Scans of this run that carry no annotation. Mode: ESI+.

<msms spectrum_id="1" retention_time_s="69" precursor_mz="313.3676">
<mass>139.037 157.022 196.119 205.084 215.085 228.022 241.154 257.272 265.991 267.147 268.240 269.116 272.928 294.159 296.022 296.369 296.896 311.334</mass>
<intensity>0.481 0.363 1.000 0.237 0.643 0.263 0.390 0.389 0.274 0.247 0.268 0.328 0.253 0.250 0.504 0.289 0.359 0.297</intensity>
</msms>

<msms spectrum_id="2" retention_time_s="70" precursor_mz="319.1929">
<mass>137.138 181.033 187.015 216.968 231.107 231.945 249.056 257.093 265.149 266.957 268.194 275.160 283.068 284.172 299.110 299.311 301.082 302.106</mass>
<intensity>0.037 0.067 0.039 0.097 0.248 0.063 0.072 0.082 0.083 0.113 0.043 0.041 0.638 0.091 0.092 0.046 1.000 0.112</intensity>
</msms>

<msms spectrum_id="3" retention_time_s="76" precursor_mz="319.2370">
<mass>161.959 174.904 205.043 217.015 223.022 230.992 231.220 233.079 249.019 255.056 265.033 266.955 283.091 284.066 300.063 301.060 302.089 315.928</mass>
<intensity>0.062 0.052 0.066 0.135 0.059 0.092 0.052 0.094 0.124 0.050 0.072 0.161 0.755 0.080 0.085 1.000 0.242 0.088</intensity>
</msms>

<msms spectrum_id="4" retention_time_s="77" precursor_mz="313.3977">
<mass>123.089 137.130 139.083 153.120 163.209 179.209 196.116 220.990 239.151 251.928 253.272 257.202 259.116 268.022 269.334 292.678 294.084 295.140</mass>
<intensity>0.504 0.535 0.204 0.417 0.392 0.197 0.267 0.334 0.569 0.367 0.389 0.216 0.282 0.225 0.262 0.165 0.494 1.000</intensity>
</msms>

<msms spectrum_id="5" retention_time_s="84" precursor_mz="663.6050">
<mass>334.000 335.186 382.056 446.054 495.192 495.447 496.211 517.459 549.363 550.135 551.190 551.367 552.327 598.772 607.256 607.400 608.328 646.521</mass>
<intensity>0.080 0.053 0.087 0.054 0.202 0.118 0.202 0.050 0.167 0.069 0.590 0.165 0.212 0.052 1.000 0.106 0.271 0.139</intensity>
</msms>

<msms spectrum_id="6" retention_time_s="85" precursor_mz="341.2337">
<mass>109.959 123.022 135.152 155.091 165.146 187.114 209.084 247.303 253.959 263.240 267.112 283.214 285.223 319.866 322.081 323.043 323.395 324.147</mass>
<intensity>0.352 0.664 0.835 0.360 0.625 0.527 0.649 0.467 0.339 0.654 0.829 1.000 0.427 0.341 0.888 0.526 0.703 0.852</intensity>
</msms>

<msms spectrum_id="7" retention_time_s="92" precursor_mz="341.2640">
<mass>109.110 119.147 124.084 125.018 163.053 165.146 167.115 239.084 249.119 253.209 253.834 267.865 269.178 294.334 314.803 322.179 323.084 325.025</mass>
<intensity>0.677 0.341 0.418 0.282 0.391 0.257 0.733 0.441 0.586 0.295 0.408 0.720 0.448 0.448 0.370 1.000 0.369 0.452</intensity>
</msms>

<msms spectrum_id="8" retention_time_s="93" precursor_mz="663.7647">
<mass>334.161 379.116 495.256 495.978 496.322 497.086 549.318 551.318 551.550 552.271 553.299 600.928 606.897 607.310 608.338 642.711 643.933 647.420</mass>
<intensity>0.055 0.095 0.341 0.061 0.069 0.112 0.054 0.787 0.083 0.367 0.055 0.068 0.103 1.000 0.235 0.076 0.054 0.112</intensity>
</msms>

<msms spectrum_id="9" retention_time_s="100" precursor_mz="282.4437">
<mass>114.117 123.127 129.117 137.036 142.137 147.114 157.127 162.897 163.187 165.134 195.104 225.070 245.179 246.209 247.194 263.309 265.125 265.261</mass>
<intensity>0.297 0.429 0.311 0.139 0.139 0.617 0.337 0.278 0.192 0.233 0.219 0.283 0.233 0.120 1.000 0.397 0.858 0.280</intensity>
</msms>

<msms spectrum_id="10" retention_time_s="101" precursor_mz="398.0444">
<mass>123.116 198.991 233.053 253.058 268.084 271.131 307.116 334.962 335.143 353.334 363.193 367.178 369.229 372.245 380.303 380.945 382.116 394.772</mass>
<intensity>0.555 0.600 0.531 0.462 0.530 0.442 0.528 0.484 0.435 0.771 0.726 0.624 0.673 1.000 0.457 0.458 0.456 0.577</intensity>
</msms>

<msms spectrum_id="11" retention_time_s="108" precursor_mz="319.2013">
<mass>186.966 211.063 216.053 230.997 241.117 249.010 257.112 258.126 259.147 265.018 266.116 266.979 283.094 284.053 299.305 300.013 301.096 302.097</mass>
<intensity>0.061 0.083 0.053 0.183 0.073 0.093 0.074 0.053 0.051 0.121 0.047 0.098 0.547 0.217 0.062 0.078 1.000 0.298</intensity>
</msms>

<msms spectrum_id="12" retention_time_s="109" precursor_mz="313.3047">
<mass>124.084 133.053 172.038 172.183 172.991 187.168 206.116 214.083 221.151 224.067 234.178 241.022 242.022 294.366 295.272 296.328 297.104 297.279</mass>
<intensity>0.332 0.304 0.261 0.227 0.317 0.201 0.241 0.299 0.284 0.258 1.000 0.151 0.434 0.223 0.361 0.304 0.513 0.373</intensity>
</msms>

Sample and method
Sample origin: Fungi
Acquired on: amaZon X
Preparation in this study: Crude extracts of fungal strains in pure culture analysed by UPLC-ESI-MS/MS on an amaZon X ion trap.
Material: crude extract of pure fungal culture
Setting: root endosphere isolate
Method: UPLC-ESI-MS/MS, amaZon X
Data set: Metabolomics-based chemotaxonomy of root endophytic fungi - UPLC-ESI-MS/MS dataset
Keywords: Endophytes, Fungi
